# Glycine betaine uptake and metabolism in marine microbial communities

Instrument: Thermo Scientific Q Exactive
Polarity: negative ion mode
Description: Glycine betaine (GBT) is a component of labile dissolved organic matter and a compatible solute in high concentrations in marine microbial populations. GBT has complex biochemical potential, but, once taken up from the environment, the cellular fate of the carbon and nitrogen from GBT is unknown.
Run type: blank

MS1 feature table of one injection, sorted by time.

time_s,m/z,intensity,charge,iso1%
338,138.066,3.2e5,-,-
338,131.035,2.7e5,-,-
338,111.055,2.6e5,-,-
338,81.045,2.3e5,-,-
338,68.013,2.2e5,-,-
338,198.078,1.9e5,-,-
338,95.024,1.6e5,-,-
339,61.005,2.3e5,-,-
339,560.876,1.8e5,-,-
339,336.328,1.2e5,-,-
339,91.039,1.1e5,-,-
339,184.977,1.1e5,-,-
340,125.035,9.9e4,-,-
341,112.998,1.3e5,-,-
343,120.056,3.9e5,-,-
343,61.998,1.9e5,-,-
343,325.185,9.1e4,-,-
344,133.051,2.4e5,-,-
344,157.051,1.4e5,-,-
348,76.969,3.4e5,-,-
348,61.027,3.1e5,-,-
348,123.901,1.8e5,-,-
348,96.976,1.0e5,-,-
350,61.010,1.9e5,-,-
353,205.159,2.6e5,-,-
354,114.935,5.7e5,-,-
354,227.202,1.6e5,-,-
355,61.002,6.6e5,-,-
356,92.049,1.8e5,-,-
356,115.039,1.4e5,-,-
356,111.019,9.9e4,-,-
357,135.065,2.6e5,-,-
357,141.001,9.6e4,-,-
358,154.087,1.4e5,-,-
359,162.959,3.0e5,-,-
359,239.140,1.6e5,-,-
359,87.008,1.0e5,-,-
360,145.051,6.9e5,-,-
360,132.056,6.0e5,-,-
360,65.013,4.9e5,-,-
360,136.051,3.4e5,-,-
360,68.013,3.4e5,-,-
360,111.055,3.3e5,-,-
360,159.067,3.2e5,-,-
360,110.035,2.8e5,-,-
360,171.067,2.7e5,-,-
360,147.067,2.7e5,-,-
360,81.045,2.7e5,-,-
360,134.035,2.6e5,-,-
360,130.040,2.5e5,-,-
360,99.019,2.3e5,-,-
360,131.035,1.9e5,-,-
360,148.051,1.9e5,-,-
360,114.019,1.4e5,-,-
361,102.055,1.0e5,-,-
363,227.979,2.1e5,-,-
364,117.018,1.1e5,-,-
365,114.935,5.6e5,-,-
366,89.023,7.5e5,-,-
366,132.056,5.5e5,-,-
366,163.062,1.8e5,-,-
366,157.012,1.2e5,-,-
367,63.999,1.8e5,-,-
369,68.013,2.9e5,-,-
371,122.967,1.7e5,-,-
372,294.904,1.3e5,-,-
372,238.128,7.8e4,-,-
373,115.075,4.0e5,-,-
373,560.876,1.5e5,-,-
374,188.939,2.3e5,-,-
374,141.000,7.4e4,-,-
375,228.932,2.4e5,-,-
376,72.008,1.0e5,-,-
377,60.957,3.3e5,-,-
377,123.901,1.7e5,-,-
377,146.965,1.5e5,-,-
377,61.009,1.2e5,-,-
378,325.185,1.3e5,-,-
378,95.979,1.2e5,-,-
379,102.055,1.2e5,-,-
379,193.050,2.5e5,-,-
379,227.202,1.7e5,-,-
380,284.268,3.5e5,-,-
381,227.979,1.9e5,-,-
382,61.027,2.8e5,-,-
382,130.040,2.6e5,-,-
382,118.040,2.6e5,-,-
382,131.035,2.4e5,-,-
382,148.051,2.3e5,-,-
382,147.067,1.9e5,-,-
382,114.019,1.8e5,-,-
382,111.055,1.7e5,-,-
383,141.001,1.4e5,-,-
385,114.935,5.4e5,-,-
385,91.029,5.4e5,-,-
385,145.051,4.4e5,-,-
385,65.013,3.6e5,-,-
385,150.066,1.8e5,-,-
385,95.024,1.8e5,-,-
385,124.051,1.5e5,-,-
385,115.039,1.0e5,-,-
386,61.027,3.4e5,-,-
388,61.036,2.5e5,-,-
388,166.957,1.4e5,-,-
388,157.012,1.2e5,-,-
389,92.049,1.6e5,-,-
389,138.019,1.5e5,-,-
389,173.118,1.1e5,-,-
392,60.981,2.7e5,-,-
392,213.073,1.6e5,-,-
392,117.018,1.0e5,-,-
393,60.870,7.5e5,-,-
395,68.013,2.4e5,-,-
395,239.140,1.4e5,-,-
396,132.056,5.6e5,-,-
396,145.051,3.4e5,-,-
396,118.040,2.5e5,-,-
396,157.051,2.4e5,-,-
396,336.328,1.3e5,-,-
397,61.004,2.1e5,-,-
397,137.940,1.4e5,-,-
397,102.055,1.0e5,-,-
398,60.979,2.4e5,-,-
398,88.003,1.0e5,-,-
400,61.037,1.5e5,-,-
402,172.957,1.1e5,-,-
402,325.185,8.7e4,-,-
403,115.039,1.2e5,-,-
405,144.056,1.3e5,-,-
405,100.039,1.1e5,-,-
406,154.087,1.8e5,-,-
407,92.024,5.7e5,-,-
407,82.029,5.2e5,-,-
407,123.055,4.8e5,-,-
407,136.051,4.3e5,-,-
407,150.067,4.2e5,-,-
407,110.035,3.4e5,-,-
408,61.027,2.9e5,-,-
408,63.999,1.6e5,-,-
409,141.001,1.2e5,-,-
410,114.935,5.2e5,-,-
410,294.904,1.2e5,-,-
410,112.998,1.1e5,-,-
410,95.979,1.3e5,-,-
411,146.965,1.5e5,-,-
413,114.935,5.4e5,-,-
413,60.974,2.0e5,-,-
413,166.957,1.2e5,-,-
414,131.035,5.7e5,-,-
414,136.051,5.5e5,-,-
414,163.062,5.3e5,-,-
414,105.045,5.2e5,-,-
414,120.056,5.1e5,-,-
414,68.013,5.1e5,-,-
414,121.051,4.8e5,-,-
414,118.040,4.7e5,-,-
414,81.045,4.6e5,-,-
414,171.067,4.6e5,-,-
414,133.051,4.6e5,-,-
414,134.035,4.5e5,-,-
414,82.029,4.3e5,-,-
414,110.035,4.0e5,-,-
414,130.040,4.0e5,-,-
414,157.051,3.7e5,-,-
414,148.051,3.6e5,-,-
414,111.055,3.6e5,-,-
414,95.024,3.6e5,-,-
414,150.066,3.4e5,-,-
414,175.062,3.2e5,-,-
414,138.066,3.1e5,-,-
414,159.067,3.0e5,-,-
414,124.051,2.9e5,-,-
414,65.997,2.9e5,-,-
414,97.040,2.5e5,-,-
414,99.019,2.3e5,-,-
414,162.067,2.2e5,-,-
414,61.037,1.8e5,-,-
414,146.072,1.7e5,-,-
414,161.046,1.6e5,-,-
414,125.035,1.2e5,-,-
414,188.093,1.1e5,-,-
415,123.055,3.9e5,-,-
415,214.080,2.6e5,-,-
415,92.049,1.4e5,-,-
416,237.124,5.5e5,-,-
416,115.039,1.4e5,-,-
417,186.078,2.9e5,-,-
417,227.974,2.1e5,-,-
418,164.035,2.3e5,-,-
419,114.935,4.3e5,-,-
419,124.990,1.6e5,-,-
421,146.024,8.9e4,-,-
422,138.019,1.7e5,-,-
422,180.958,1.2e5,-,-
422,137.940,1.2e5,-,-
423,61.027,2.9e5,-,-
423,325.185,8.3e4,-,-
425,112.998,1.1e5,-,-
426,163.896,1.5e5,-,-
427,60.869,7.3e5,-,-
428,227.976,1.8e5,-,-
429,61.003,4.0e5,-,-
429,60.957,2.7e5,-,-
430,63.999,1.9e5,-,-
432,284.733,1.9e5,-,-
434,220.767,1.6e5,-,-
435,61.006,2.1e5,-,-
435,171.847,1.4e5,-,-
436,179.844,2.9e5,-,-
436,129.091,1.4e5,-,-
437,61.003,3.5e5,-,-
438,227.975,2.0e5,-,-
439,112.998,1.4e5,-,-
439,301.674,1.2e5,-,-
440,158.844,2.3e5,-,-
441,176.849,1.7e5,-,-
441,223.894,1.6e5,-,-
442,60.870,7.1e5,-,-
442,114.935,4.7e5,-,-
442,60.978,2.1e5,-,-
442,82.040,5.9e5,-,-
442,186.078,3.1e5,-,-
442,171.067,2.6e5,-,-
442,68.013,2.4e5,-,-
442,173.083,2.2e5,-,-
442,94.913,2.0e5,-,-
442,265.738,2.0e5,-,-
443,266.735,6.3e5,-,-
443,128.034,4.6e5,-,-
443,181.842,2.5e5,-,-
444,221.896,2.8e5,-,-
444,296.689,1.0e5,-,-
445,299.685,4.4e5,-,-
445,390.822,2.0e5,-,-
445,87.019,1.1e5,-,-
446,160.842,4.4e5,-,-
446,364.649,1.5e5,-,-
446,370.647,1.4e5,-,-
446,298.687,9.3e4,-,-
448,227.974,1.8e5,-,-
448,367.648,1.2e5,-,-
449,61.017,6.3e5,-,-
449,392.820,3.2e5,-,-
449,162.840,2.2e5,-,-
449,78.923,2.2e5,-,-
449,366.648,1.8e5,-,-
450,167.851,2.9e5,-,-
450,218.896,1.7e5,-,-
450,178.848,1.3e5,-,-
451,80.922,2.5e5,-,-
452,88.003,1.2e5,-,-
453,87.008,1.4e5,-,-
454,260.741,4.9e5,-,-
454,227.971,2.4e5,-,-
454,307.678,2.1e5,-,-
454,81.045,2.0e5,-,-
454,72.008,1.8e5,-,-
455,368.648,1.7e5,-,-
455,95.979,1.3e5,-,-
456,286.731,1.8e5,-,-
456,96.969,1.2e5,-,-
457,120.056,6.4e5,-,-
457,91.029,6.3e5,-,-
457,130.040,5.2e5,-,-
457,105.045,4.2e5,-,-
457,61.027,3.4e5,-,-
457,134.035,3.3e5,-,-
457,224.763,3.2e5,-,-
457,222.765,3.0e5,-,-
457,210.059,1.9e5,-,-
457,96.911,1.8e5,-,-
457,301.673,1.3e5,-,-
457,311.169,1.1e5,-,-
457,89.023,8.6e4,-,-
457,157.051,4.9e5,-,-
457,131.035,4.8e5,-,-
457,163.062,4.5e5,-,-
457,121.051,4.1e5,-,-
457,148.051,2.7e5,-,-
459,169.849,3.6e5,-,-
459,176.849,1.0e5,-,-
459,216.898,9.4e4,-,-
462,63.999,1.7e5,-,-
462,171.847,1.2e5,-,-
463,121.051,4.2e5,-,-
463,133.051,2.7e5,-,-
463,99.019,2.0e5,-,-
463,111.055,1.5e5,-,-
463,175.062,1.2e5,-,-
465,145.051,4.2e5,-,-
465,100.984,2.5e5,-,-
465,186.078,1.6e5,-,-
465,124.051,1.5e5,-,-
465,114.019,1.3e5,-,-
466,84.008,2.4e5,-,-
466,100.039,1.2e5,-,-
466,141.000,1.1e5,-,-
467,303.887,1.3e5,-,-
468,61.005,2.3e5,-,-
468,358.874,1.6e5,-,-
468,302.683,1.0e5,-,-
469,137.940,9.9e4,-,-
469,356.876,1.3e5,-,-
469,304.681,1.2e5,-,-
470,184.822,6.6e5,-,-
470,96.959,1.3e5,-,-
471,80.011,2.0e5,-,-
473,68.013,1.3e5,-,-
474,61.999,1.7e5,-,-
475,339.904,4.2e5,-,-
475,114.935,4.1e5,-,-
475,94.913,1.3e5,-,-
475,129.091,1.2e5,-,-
477,184.085,1.4e5,-,-
479,60.870,7.4e5,-,-
479,114.935,3.3e5,-,-
479,95.979,1.3e5,-,-
480,148.051,3.4e5,-,-
480,121.051,3.4e5,-,-
480,133.051,2.6e5,-,-
480,150.066,1.8e5,-,-
481,60.979,3.9e5,-,-
481,114.019,1.9e5,-,-
481,189.077,1.1e5,-,-
482,61.027,3.5e5,-,-
482,171.847,1.3e5,-,-
482,301.674,1.1e5,-,-
484,131.083,1.6e5,-,-
484,188.093,1.5e5,-,-
485,165.019,2.9e5,-,-
485,165.894,1.7e5,-,-
486,91.029,7.5e5,-,-
486,145.051,7.0e5,-,-
486,65.013,5.9e5,-,-
486,92.024,5.5e5,-,-
486,82.040,5.5e5,-,-
486,68.013,4.9e5,-,-
486,82.029,4.7e5,-,-
486,120.056,4.3e5,-,-
486,136.051,3.6e5,-,-
486,131.035,3.5e5,-,-
486,123.055,3.3e5,-,-
486,61.036,3.1e5,-,-
486,105.045,3.1e5,-,-
486,130.040,3.1e5,-,-
486,171.067,2.5e5,-,-
486,81.045,2.4e5,-,-
486,138.019,2.2e5,-,-
486,111.055,2.2e5,-,-
486,97.040,2.2e5,-,-
486,124.051,2.1e5,-,-
486,162.067,1.7e5,-,-
487,60.967,3.6e5,-,-
487,61.009,1.4e5,-,-
488,88.003,1.1e5,-,-
490,180.957,1.9e5,-,-
491,116.928,5.3e5,-,-
491,74.993,3.9e5,-,-
491,95.979,1.3e5,-,-
492,89.023,9.5e4,-,-
493,60.957,3.7e5,-,-
493,90.970,3.3e5,-,-
493,61.036,3.3e5,-,-
493,257.734,2.3e5,-,-
493,163.896,1.6e5,-,-
494,123.901,3.1e5,-,-
494,259.732,2.2e5,-,-
494,125.899,2.1e5,-,-
494,348.870,1.7e5,-,-
494,151.062,1.5e5,-,-
495,215.781,1.9e5,-,-
495,61.010,1.6e5,-,-
495,110.035,1.3e5,-,-
496,61.017,5.9e5,-,-
496,211.786,1.4e5,-,-
496,215.129,1.2e5,-,-
497,132.867,4.1e5,-,-
497,136.877,2.9e5,-,-
497,213.784,2.6e5,-,-
497,138.874,2.5e5,-,-
497,346.872,2.1e5,-,-
497,65.013,1.4e5,-,-
497,124.051,1.3e5,-,-
498,140.872,1.2e5,-,-
500,64.000,1.5e5,-,-
501,60.870,7.4e5,-,-
502,171.831,4.2e5,-,-
503,61.027,2.8e5,-,-
505,167.836,7.1e5,-,-
506,91.021,2.5e5,-,-
506,227.971,1.4e5,-,-
507,208.061,1.9e5,-,-
507,173.828,1.6e5,-,-
507,284.268,1.4e5,-,-
507,172.830,9.4e4,-,-
509,61.017,5.8e5,-,-
509,182.930,3.3e5,-,-
509,164.035,2.5e5,-,-
509,293.176,2.0e5,-,-
509,199.170,1.1e5,-,-
